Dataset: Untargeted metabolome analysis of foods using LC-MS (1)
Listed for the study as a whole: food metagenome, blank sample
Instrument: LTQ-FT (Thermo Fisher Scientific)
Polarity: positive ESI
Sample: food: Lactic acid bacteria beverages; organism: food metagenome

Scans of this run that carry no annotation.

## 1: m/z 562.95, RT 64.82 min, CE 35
209.966 5
307.219 6
315.325 6
333.188 8
393.109 10
404.125 8
417.274 8
428.972 6
432.532 5
434.036 6
435.413 10
449.159 17
454.521 11
459.415 6
499.930 8
504.808 8
513.000 8
526.382 29
527.084 8
531.201 7
544.513 100
553.677 8

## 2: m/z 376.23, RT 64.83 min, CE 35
163.159 12
169.096 17
183.108 12
227.106 12
253.126 14
254.122 21
277.188 12
284.910 16
291.105 21
302.100 8
305.283 11
307.145 9
311.155 14
313.289 9
315.807 15
326.819 47
333.819 9
340.985 39
345.039 11
352.872 13
358.103 44
359.132 100

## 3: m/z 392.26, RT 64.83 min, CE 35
136.888 13
139.140 21
140.903 31
149.086 51
150.033 24
166.814 17
168.202 15
168.895 31
177.161 16
213.132 20
260.718 23
261.896 30
278.927 17
280.117 40
293.230 14
332.292 26
334.287 10
343.268 89
345.017 11
357.057 29
374.299 100
375.196 30

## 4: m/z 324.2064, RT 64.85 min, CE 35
268.102 100

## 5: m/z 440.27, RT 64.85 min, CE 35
133.169 7
157.075 11
171.107 11
172.965 6
253.178 5
261.098 5
276.153 13
277.193 18
293.908 5
327.128 9
328.165 8
350.405 42
354.415 6
365.054 5
368.340 14
373.162 8
380.297 11
382.186 10
387.063 7
415.948 5
422.081 100
423.130 20

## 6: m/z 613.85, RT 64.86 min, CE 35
331.003 28
351.250 33
371.142 26
376.043 12
381.824 44
433.337 26
455.407 38
467.525 27
481.413 30
483.438 11
490.677 49
497.279 21
498.075 21
523.755 31
542.237 36
549.089 30
555.123 36
556.486 33
573.281 11
578.236 28
594.913 26
596.128 100

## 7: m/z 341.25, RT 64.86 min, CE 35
245.251 5
247.230 8
305.274 7
323.246 100

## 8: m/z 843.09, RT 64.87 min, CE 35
499.298 100
524.248 39

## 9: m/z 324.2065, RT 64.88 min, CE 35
268.146 100

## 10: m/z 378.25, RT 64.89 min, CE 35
127.121 11
132.863 9
133.885 13
136.845 19
145.159 18
153.149 17
158.999 32
165.151 15
168.944 19
189.111 14
198.075 10
222.996 15
241.067 11
256.150 19
268.970 10
289.263 29
304.186 19
309.308 20
329.264 40
342.770 84
360.123 100
361.119 80

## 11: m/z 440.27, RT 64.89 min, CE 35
134.871 7
145.047 14
172.889 10
203.083 7
246.899 9
295.247 13
327.273 8
347.085 11
353.365 16
366.152 9
369.263 24
380.307 15
386.809 71
391.071 20
395.043 8
398.830 31
405.258 9
407.447 7
408.465 6
410.401 6
419.245 12
422.157 100

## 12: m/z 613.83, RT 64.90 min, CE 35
278.933 81
340.892 59
362.213 48
373.141 24
383.221 26
525.609 48
539.154 42
551.478 56
582.890 35
595.134 100

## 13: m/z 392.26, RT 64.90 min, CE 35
125.005 21
148.915 42
150.079 16
167.852 38
179.064 14
183.199 14
184.876 23
196.984 14
259.303 36
260.740 38
261.932 36
263.285 7
279.868 37
284.891 12
332.038 11
342.116 11
343.125 100
344.113 10
361.180 17
363.965 8
374.164 29
375.231 48

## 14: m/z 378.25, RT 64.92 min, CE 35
135.135 13
137.061 21
141.004 17
145.026 16
155.040 15
157.117 10
161.211 20
175.111 16
183.067 10
211.085 16
236.246 10
288.180 30
289.161 13
291.236 16
329.133 33
333.233 12
341.964 63
343.063 45
351.333 19
360.087 100
361.150 99
369.120 19

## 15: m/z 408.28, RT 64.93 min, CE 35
169.151 21
208.833 13
212.005 14
219.042 6
227.283 12
233.156 13
249.204 6
266.025 30
280.280 13
311.775 17
318.172 19
323.179 6
334.204 6
342.987 7
346.295 10
359.251 19
365.453 8
372.843 12
376.838 35
390.285 65
391.118 100
391.720 19

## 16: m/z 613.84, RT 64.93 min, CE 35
241.024 26
310.328 86
424.350 50
441.287 50
452.217 100
457.240 20
479.033 20
483.372 41
550.576 62
560.210 78
578.224 31

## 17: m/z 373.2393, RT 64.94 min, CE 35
149.064 5
170.928 17
241.181 13
265.252 6
281.033 24
283.314 22
291.093 11
311.371 4
312.131 13
317.674 5
324.360 24
327.393 18
328.345 5
331.401 4
337.345 38
338.407 17
355.234 100

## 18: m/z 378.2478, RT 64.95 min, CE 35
119.151 26
125.025 11
127.047 17
132.883 12
144.885 25
164.949 11
173.223 8
205.944 6
207.204 35
233.133 18
245.257 43
267.302 20
271.041 16
288.947 24
309.177 5
311.115 15
315.152 6
332.039 13
360.125 50
361.039 100

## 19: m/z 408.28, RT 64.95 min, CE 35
133.121 11
151.098 9
169.045 11
173.037 20
195.099 8
197.040 6
227.289 8
230.998 11
265.175 12
289.235 9
304.230 14
315.053 8
334.226 9
337.316 13
345.398 13
348.214 12
355.165 7
358.716 7
362.083 8
372.842 9
390.385 65
391.252 100

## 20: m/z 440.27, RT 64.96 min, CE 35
143.081 17
145.139 26
157.132 11
193.184 10
261.295 22
268.143 11
275.214 20
290.209 14
335.897 11
351.182 10
353.361 13
367.278 29
373.357 33
377.118 41
384.402 24
386.865 30
395.304 9
396.824 17
404.773 11
409.284 13
422.424 100
423.191 35

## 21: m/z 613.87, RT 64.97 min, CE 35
265.956 29
419.867 24
444.417 45
475.292 9
507.471 10
536.483 8
555.005 57
566.267 18
583.582 40
595.201 100

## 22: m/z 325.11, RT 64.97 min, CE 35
268.179 100
269.155 27
307.278 6

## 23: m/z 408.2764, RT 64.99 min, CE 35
137.173 4
143.155 5
167.175 5
179.130 5
204.161 13
265.188 18
309.120 5
310.138 4
318.252 5
323.356 8
332.177 6
337.228 5
341.230 6
355.266 11
359.215 16
363.380 10
373.007 24
373.944 5
377.033 5
390.430 100
391.361 64
398.738 13

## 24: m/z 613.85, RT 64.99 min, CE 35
194.137 22
223.160 47
333.245 100
359.316 84
420.748 55
423.695 49
426.279 36
436.166 16
440.998 40
455.498 28
458.451 24
481.171 27
536.933 30
540.077 30
547.381 16
564.034 28
571.961 22
578.479 32
580.406 16
586.426 53
595.257 76
604.230 63

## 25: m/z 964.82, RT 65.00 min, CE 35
854.032 21
873.654 84
910.611 72
928.710 58
934.809 100
935.548 83
936.455 79

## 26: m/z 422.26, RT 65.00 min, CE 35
191.161 12
223.179 15
237.166 13
263.153 17
265.317 75
266.996 24
277.250 15
285.260 24
311.258 25
316.254 16
319.154 13
337.266 54
351.112 12
354.754 25
355.355 31
362.696 18
373.217 35
386.418 28
387.173 73
391.226 64
404.275 100
405.325 27

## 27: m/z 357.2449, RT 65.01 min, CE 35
251.213 10
310.282 7
313.306 5
323.252 17
341.236 100

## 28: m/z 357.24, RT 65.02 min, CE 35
338.787 4
339.404 100

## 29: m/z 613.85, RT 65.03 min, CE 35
237.231 19
284.084 12
369.162 20
378.123 10
435.286 20
497.154 34
500.490 11
522.418 9
526.349 20
537.091 19
553.237 12
555.918 16
564.183 16
567.691 21
568.546 16
575.244 49
576.906 11
578.320 32
584.559 27
590.757 16
595.444 29
596.485 100

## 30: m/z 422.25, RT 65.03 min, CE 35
151.023 21
261.029 31
271.289 20
279.061 33
285.229 22
292.322 22
311.198 43
333.213 31
337.337 80
338.277 18
339.334 29
339.961 21
346.349 24
351.401 71
355.107 46
368.922 28
373.217 69
379.994 31
387.147 100
391.092 56
404.337 64
413.045 40

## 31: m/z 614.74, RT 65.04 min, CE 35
250.925 72
259.147 13
321.157 19
323.258 22
383.074 89
395.679 65
434.252 23
443.086 46
462.138 36
499.892 47
500.498 59
503.373 27
541.392 24
553.112 41
558.252 15
561.258 17
571.009 27
578.307 100
579.085 14
583.370 33
585.980 55
596.442 76

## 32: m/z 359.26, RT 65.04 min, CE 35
251.267 8
265.284 9
268.855 4
323.315 14
341.202 100
349.901 5

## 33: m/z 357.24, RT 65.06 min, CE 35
321.306 9
339.202 100

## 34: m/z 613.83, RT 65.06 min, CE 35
374.105 53
380.054 25
433.264 67
442.356 100
455.328 52
457.282 41
463.381 53
497.512 53
499.544 44
505.807 22
510.897 30
529.652 32
532.643 39
540.107 66
556.132 23
557.211 74
559.308 48
567.136 89
571.607 41
578.074 77
595.073 36
596.058 65

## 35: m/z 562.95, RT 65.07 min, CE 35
193.054 32
278.246 21
284.813 33
311.973 32
364.398 27
377.220 100
404.728 24
428.929 49
435.459 97
448.432 38
472.843 91
474.346 28
479.500 24
513.957 28
517.459 42
526.660 75
531.392 59
545.156 51
547.010 55
548.207 29
553.798 32
554.663 44

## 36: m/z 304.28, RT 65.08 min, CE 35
118.023 13
122.050 100
187.112 7
190.145 7
200.044 7
233.189 4
237.059 10
254.920 15
256.310 14
262.716 8
269.071 12
272.984 15
286.176 91
287.049 50
294.903 6

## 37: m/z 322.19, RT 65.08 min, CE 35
99.038 21
111.082 18
114.877 7
187.075 6
216.990 6
221.083 23
224.266 19
231.999 45
254.966 5
258.208 36
278.143 19
280.196 10
281.190 42
285.154 11
292.822 17
304.312 100
305.186 19
308.249 34

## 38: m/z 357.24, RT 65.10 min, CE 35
321.224 14
339.290 100

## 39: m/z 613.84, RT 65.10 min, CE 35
237.066 36
295.961 61
306.224 50
327.157 24
341.169 88
376.356 41
413.367 41
434.794 18
441.672 41
443.120 57
505.941 28
519.504 75
536.155 26
537.638 53
553.159 65
557.080 17
564.721 35
572.526 59
576.691 46
595.416 85
596.224 100
602.329 47

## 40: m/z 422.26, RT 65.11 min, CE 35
137.031 32
249.308 29
266.896 31
275.177 46
283.124 65
311.349 38
319.805 25
321.257 28
331.836 39
333.315 32
351.346 72
355.269 54
369.246 74
372.989 46
376.250 24
387.103 98
390.403 70
391.325 33
399.104 26
403.452 28
404.213 100
405.165 80

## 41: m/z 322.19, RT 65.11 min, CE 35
154.994 5
179.151 10
183.234 5
192.042 6
210.156 4
231.848 8
244.011 6
251.253 4
278.228 16
280.261 5
291.219 30
294.360 5
303.937 100
304.959 19

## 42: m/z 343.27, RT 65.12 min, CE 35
307.072 4
325.258 100

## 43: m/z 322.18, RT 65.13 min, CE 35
109.913 88
235.298 79
244.278 37
258.944 74
304.317 100

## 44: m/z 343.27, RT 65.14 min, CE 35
307.111 6
325.302 100

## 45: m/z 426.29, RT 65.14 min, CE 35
235.212 46
240.148 50
257.052 58
270.273 32
281.086 16
322.262 44
339.989 36
344.946 24
367.352 52
376.972 66
384.027 20
391.167 46
408.333 100
409.128 40

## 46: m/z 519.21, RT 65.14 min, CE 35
190.223 23
262.147 8
284.196 47
305.226 14
390.678 19
451.245 19
470.422 21
473.102 54
483.563 7
491.376 22
501.029 34
502.296 35
503.212 6
506.695 100

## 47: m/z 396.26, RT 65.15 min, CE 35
117.158 8
124.891 5
176.166 4
220.896 4
277.989 8
306.212 5
334.299 5
336.293 12
338.140 5
347.071 12
352.818 9
355.154 7
360.226 13
360.890 10
365.442 6
378.237 100
379.150 19

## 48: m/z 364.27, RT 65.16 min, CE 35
165.073 9
169.000 9
173.104 9
185.004 18
199.201 6
203.135 19
219.135 13
274.128 12
278.146 5
305.173 30
308.231 14
314.228 11
315.106 21
319.031 11
323.223 15
327.145 8
328.075 25
329.087 23
332.937 6
336.205 14
346.209 95
347.187 100

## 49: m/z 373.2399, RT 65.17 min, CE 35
135.042 6
161.042 5
225.010 11
255.081 7
262.790 5
265.311 7
273.003 5
275.064 5
279.281 17
300.992 4
310.245 4
337.299 5
355.160 100
355.882 5
363.738 4

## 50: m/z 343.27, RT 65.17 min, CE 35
307.333 6
325.256 100
334.350 6

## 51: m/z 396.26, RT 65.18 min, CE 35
199.228 5
221.118 6
291.942 6
300.349 9
301.122 5
305.735 10
315.215 4
329.265 6
337.199 7
341.137 7
351.150 14
361.306 7
378.265 100
388.055 14
390.440 6
391.133 13

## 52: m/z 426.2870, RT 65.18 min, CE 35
132.982 17
236.942 33
295.157 8
354.275 14
366.236 35
373.014 14
390.040 19
407.362 6
408.102 46
409.288 100

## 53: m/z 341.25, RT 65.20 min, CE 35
305.304 5
323.237 100

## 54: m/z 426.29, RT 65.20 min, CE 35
157.041 7
171.125 8
268.002 6
283.077 16
310.236 15
313.099 46
327.166 6
343.317 13
357.297 12
363.317 10
369.377 17
371.697 36
373.102 14
377.366 35
380.277 16
381.456 22
390.258 25
392.421 10
397.045 12
408.213 100
409.169 75
418.107 34

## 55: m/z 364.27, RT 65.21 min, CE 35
110.949 10
122.967 9
140.837 13
155.182 8
161.149 11
167.095 15
185.069 17
227.054 8
250.241 11
291.209 7
297.083 9
301.036 14
305.255 24
314.990 19
318.377 15
319.381 9
320.173 23
321.304 7
325.797 13
333.974 9
346.182 70
347.061 100

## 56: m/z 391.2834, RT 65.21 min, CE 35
125.068 15
141.100 17
148.994 100
150.024 84
157.014 19
166.904 39
183.957 13
189.164 14
211.049 19
237.152 17
278.802 31
280.140 98
297.964 13
311.926 17
334.098 11
343.323 62
356.880 50
361.057 37
374.318 77
375.149 17
382.986 18
385.824 38

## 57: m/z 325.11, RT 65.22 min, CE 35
212.076 5
268.205 100
269.255 64
288.830 10
307.153 17

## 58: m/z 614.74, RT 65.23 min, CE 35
220.149 31
259.265 21
309.108 14
326.697 20
331.333 33
339.157 20
348.124 22
369.269 50
391.668 16
443.193 43
453.312 13
468.496 26
470.070 20
477.175 35
506.904 17
507.936 29
577.787 29
578.679 79
596.151 80
596.903 100
597.562 13
610.398 36

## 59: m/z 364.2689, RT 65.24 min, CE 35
106.881 11
135.062 8
157.035 9
177.172 12
184.817 34
203.148 15
223.184 28
231.280 11
255.121 10
264.262 8
280.994 8
297.097 12
300.940 8
305.177 66
315.184 31
321.944 21
325.988 13
328.089 16
329.143 18
336.417 9
346.129 94
347.103 100

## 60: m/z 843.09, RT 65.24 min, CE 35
335.289 31
543.076 53
745.914 18
752.219 95
782.183 59
807.459 55
810.438 40
824.213 23
824.978 100
825.956 29
829.225 21

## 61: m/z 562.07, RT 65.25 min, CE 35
185.115 21
335.280 19
343.070 30
367.355 17
368.314 8
373.387 18
389.396 43
390.396 33
417.307 24
426.461 15
441.123 40
460.314 10
476.576 22
481.236 49
518.159 34
520.981 41
526.118 48
527.004 9
539.207 96
543.021 36
544.353 100
545.375 21

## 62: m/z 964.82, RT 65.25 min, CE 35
359.112 100
679.038 87
706.537 46
899.148 34

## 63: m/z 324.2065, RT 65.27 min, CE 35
268.187 100
